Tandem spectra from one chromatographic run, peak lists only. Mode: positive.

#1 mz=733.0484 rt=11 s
645.0183   129; 644.0120   875
623.0325   148; 622.0313   1000
602.0214   113; 377.0154   297
167.0222   220; 149.0125   337
131.0025   438

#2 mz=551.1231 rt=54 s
447.0799   33; 430.0685   26
429.0706   189; 411.0602   140
393.0486   79; 375.0372   34
367.0331   19; 365.0540   20
345.0381   17; 341.0533   24
333.0294   26; 323.0450   19
273.0301   70; 255.0179   23
237.0088   32; 197.0922   18
195.0866   39; 164.0424   88
163.0394   1000; 145.0284   82
135.0444   126; 117.0327   35

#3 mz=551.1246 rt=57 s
549.2057   27; 525.0916   26
479.0894   22; 447.0825   27
430.0736   41; 429.0695   187
411.0636   126; 393.0473   68
377.0830   37; 375.0428   24
347.0510   31; 341.0522   24
323.0434   32; 273.0284   47
255.0154   43; 237.0029   29
195.0853   46; 164.0443   78
163.0398   1000; 145.0283   89
135.0457   101; 117.0341   43

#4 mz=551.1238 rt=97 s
429.0726   80; 345.0531   67
267.0360   76; 197.1286   109
195.0882   106; 164.0400   84
163.0406   1000; 145.0317   56

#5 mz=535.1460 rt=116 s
327.0815   38; 326.0758   209
325.0716   1000; 307.0595   84
284.0665   153; 283.0610   693
279.0636   43; 266.0566   54
265.0522   70; 255.0689   50
237.0525   48; 215.0341   236
163.0401   140; 137.0229   338

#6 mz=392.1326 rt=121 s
392.1320   1000; 230.0773   46
196.0919   74; 195.0872   363
163.0381   220; 143.0045   44
138.0669   70

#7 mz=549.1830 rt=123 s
196.0912   106; 195.0883   1000
164.0430   27; 163.0395   244
138.0667   30

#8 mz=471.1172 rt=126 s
447.0826   42; 429.0706   124
411.0588   135; 405.0648   27
393.0485   35; 387.0632   29
361.0442   29; 323.0479   27
315.0647   31; 273.0276   84
267.0447   32; 255.0176   77
249.0276   68; 231.0184   67
195.0879   259; 164.0425   86
163.0391   1000; 145.0285   136
138.0546   64; 135.0440   99
124.9917   29; 117.0307   31

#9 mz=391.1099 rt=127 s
337.0794   20; 287.0671   33
273.0296   53; 269.0585   18
255.0191   21; 251.0470   17
249.0298   15; 231.0174   23
203.0263   14; 196.0920   76
195.0880   1000; 189.0046   17
185.0130   21; 170.9972   18
167.0055   18; 164.0427   14
163.0395   139; 145.0294   43
143.0008   15; 138.0664   178
135.0459   44; 124.9912   18

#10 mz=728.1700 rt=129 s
585.1124   25; 429.0725   12
411.0614   13; 379.0913   17
378.0883   105; 377.0854   1000
374.0766   33; 359.0746   25
355.1031   29; 215.0531   15
185.0220   11; 164.0433   27
163.0398   237

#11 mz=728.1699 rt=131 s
585.1127   25; 429.0737   10
411.0591   12; 379.0937   14
378.0887   118; 377.0856   1000
374.0766   23; 359.0741   23
355.1017   25; 215.0519   24
197.0439   14; 185.0214   13
164.0426   24; 163.0398   230

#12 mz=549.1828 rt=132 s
447.0809   11; 430.0742   16
429.0716   74; 411.0609   44
394.0550   11; 393.0486   40
355.1001   10; 273.0293   17
255.0213   25; 249.0277   11
237.0100   15; 196.0907   115
195.0883   1000; 164.0420   56
163.0398   810; 145.0284   41
138.0656   39; 135.0452   35
117.0358   19

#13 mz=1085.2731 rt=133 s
748.1467   22; 747.1429   47
551.6245   16; 551.1242   28
379.0911   32; 378.0887   163
377.0851   1000; 374.0770   25
355.1031   19; 164.0428   21
163.0395   133

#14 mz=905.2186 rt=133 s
765.1644   18; 750.1419   21
749.1516   36; 748.1461   125
747.1454   430; 729.1400   21
604.1241   22; 603.1187   46
586.1173   41; 585.1113   126
573.0953   19; 567.1017   26
552.1417   33; 551.6253   37
551.1299   73; 429.0714   49
411.0600   38; 374.0769   224
355.1028   25; 165.0453   21
164.0440   115; 163.0393   1000

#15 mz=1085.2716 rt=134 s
748.1434   15; 747.1420   53
551.1265   17; 379.0907   32
378.0881   172; 377.0850   1000
374.0776   20; 355.1020   13
164.0430   21; 163.0392   113

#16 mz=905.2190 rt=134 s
765.1611   21; 749.1514   45
748.1481   166; 747.1443   417
729.1373   18; 603.1237   26
587.1241   16; 586.1152   26
585.1129   123; 567.1099   16
555.0834   25; 552.1346   19
551.6284   15; 551.1310   62
549.0862   13; 429.0705   44
411.0624   23; 374.0781   140
355.1053   31; 164.0422   133
163.0397   1000; 145.0310   13

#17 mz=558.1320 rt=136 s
443.0927   44; 430.0795   54
429.0685   67; 409.0176   51
378.9928   42; 372.9988   49
363.0160   44; 330.9891   50
302.9973   57; 237.0128   47
234.9697   62; 178.0594   47
177.0547   292; 164.0438   105
163.0393   1000; 145.0289   221
135.0463   71; 117.0334   50

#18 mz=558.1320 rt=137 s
429.0746   55; 411.0585   65
409.0225   43; 255.0188   40
178.0598   48; 177.0555   318
164.0430   83; 163.0397   1000
145.0285   144; 135.0444   70

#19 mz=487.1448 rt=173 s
485.2240   64; 485.1606   63
328.1387   60; 327.1312   462
164.0424   96; 163.0396   1000

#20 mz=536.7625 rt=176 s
536.7575   98; 326.0739   119
325.0706   521; 324.2037   145
308.1726   86; 307.1775   195
301.0713   187; 284.0625   231
283.0604   1000; 266.0519   75
265.0500   150; 255.0661   173
242.0563   96; 240.0985   100
239.1159   78; 233.0467   123
166.0975   192; 163.0394   264
137.0238   174; 129.0672   139
110.0702   99; 84.0430   87

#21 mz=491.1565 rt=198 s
489.1855   59; 446.1590   50
358.1509   49; 297.0751   98
272.1041   60; 271.0979   240
265.1131   51; 257.0806   187
242.0556   117; 207.0674   49
189.0553   344; 163.0384   262
162.0618   49; 161.0619   110
143.0512   54; 138.0278   67
137.0602   103; 137.0235   1000

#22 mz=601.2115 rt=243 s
599.2661   42; 599.2176   60
598.1960   39; 391.1249   33
337.0960   31; 247.1214   108
245.0808   83; 230.1132   32
229.1084   250; 164.0423   146
163.0390   1000; 145.0486   45
135.0442   32; 127.0344   48

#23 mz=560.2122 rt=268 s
353.1248   27; 335.1143   42
209.1013   28; 208.0970   225
192.0735   122; 191.0707   1000
190.0882   21; 163.0755   36
163.0401   78; 161.0669   15
149.0480   14; 148.0479   129
147.0448   871; 136.0767   16
119.0498   19

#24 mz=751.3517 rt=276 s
751.3510   1000; 749.3036   8
465.1255   5; 449.1687   13
393.1683   11; 384.6638   7
384.1623   9; 353.1634   7
261.0295   10; 248.1216   8
247.1190   33; 243.0176   5
242.0763   7; 229.1081   14
145.0493   16; 127.0365   14
85.0649   8

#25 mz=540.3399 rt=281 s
409.2483   67; 381.2496   74
296.1625   107; 268.1666   70
245.1847   196; 199.1793   66
191.0712   1000; 183.0780   73
177.0521   70; 163.0754   44
163.0365   131; 155.0831   79
132.0992   41; 86.0971   409

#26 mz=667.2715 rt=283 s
344.1886   36; 339.1091   176
329.1744   139; 321.0961   74
195.0648   31; 178.0566   106
177.0547   1000; 163.0382   127
159.0921   36; 145.0281   89

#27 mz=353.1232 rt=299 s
216.1033   23; 192.0737   116
191.0706   1000; 176.0542   29
163.0757   199; 148.0521   42
132.0579   24

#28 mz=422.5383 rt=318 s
393.9688   72; 242.1117   55
241.1075   347; 167.0248   82
164.0428   93; 163.0396   1000
149.0130   133; 145.0306   89
135.0448   103; 131.0014   151
111.0425   64

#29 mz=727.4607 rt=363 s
597.3683   39; 596.3629   63
484.2860   250; 483.2816   1000
414.2516   42; 413.2545   223
412.2445   876; 396.2417   39
395.2384   128; 394.2337   646
385.2537   42; 384.2514   136
366.2357   100; 314.1792   82
313.1763   569; 295.1664   220
285.1835   66; 245.1868   103
201.1236   56; 185.1286   63
157.1347   94; 72.0835   100

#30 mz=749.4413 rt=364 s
749.4413   1000; 721.3818   10
705.4173   22; 638.3651   14
637.3659   49; 636.3619   151
622.0291   16; 619.3590   12
618.3369   13; 590.3417   13
523.2723   28

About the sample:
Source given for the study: food metagenome
Acquired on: maXis
This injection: method: C18 reverse phase, positive ESI, maXis Impact HD; extract: ethanol-water; material: beverage
Project: GFOP - Food - Plate1-26;28
